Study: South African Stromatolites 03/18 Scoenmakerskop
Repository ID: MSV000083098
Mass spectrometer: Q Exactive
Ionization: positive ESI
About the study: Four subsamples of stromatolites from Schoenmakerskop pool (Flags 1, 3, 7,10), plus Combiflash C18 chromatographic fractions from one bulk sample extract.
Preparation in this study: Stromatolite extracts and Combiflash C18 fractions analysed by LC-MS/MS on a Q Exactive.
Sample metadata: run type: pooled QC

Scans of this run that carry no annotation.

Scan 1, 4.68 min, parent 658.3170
mz_array <- c(314.1389, 286.1077, 268.0971)
intensity_array <- c(30.4, 39.0, 100.0)

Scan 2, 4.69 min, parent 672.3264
mz_array <- c(314.1390, 286.1077, 268.0971)
intensity_array <- c(42.0, 42.2, 100.0)

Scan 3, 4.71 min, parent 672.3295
mz_array <- c(314.1390, 286.1077, 268.0971)
intensity_array <- c(41.6, 41.9, 100.0)

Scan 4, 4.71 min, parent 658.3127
mz_array <- c(314.1390, 286.1078, 268.0972)
intensity_array <- c(36.5, 37.3, 100.0)

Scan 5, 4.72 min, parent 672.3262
mz_array <- c(314.1391, 286.1078, 268.0972)
intensity_array <- c(43.2, 39.6, 100.0)

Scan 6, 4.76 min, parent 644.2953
mz_array <- c(314.1390, 286.1077, 268.0971)
intensity_array <- c(29.2, 41.4, 100.0)

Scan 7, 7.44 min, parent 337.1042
mz_array <- c(337.1034, 306.1495, 158.9642, 90.9767, 90.8760)
intensity_array <- c(100.0, 4.0, 7.3, 18.0, 3.3)

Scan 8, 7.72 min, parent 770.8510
mz_array <- c(430.9143, 362.9266, 294.9393, 226.9518, 158.9642, 90.9767)
intensity_array <- c(12.4, 24.1, 4.5, 100.0, 41.2, 31.9)

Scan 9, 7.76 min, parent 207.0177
mz_array <- c(184.0018, 165.9912, 165.1138, 156.9909, 133.9747, 116.9722, 115.9642)
intensity_array <- c(16.3, 8.4, 4.1, 10.4, 37.3, 6.9, 100.0)

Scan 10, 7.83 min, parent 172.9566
mz_array <- c(172.9565, 167.9507, 150.0144, 149.9406, 132.0037, 131.9748, 131.9299, 122.0194, 113.9640, 99.0035, 90.9034)
intensity_array <- c(4.0, 4.4, 100.0, 51.4, 13.9, 4.3, 16.0, 54.2, 4.6, 9.4, 16.2)
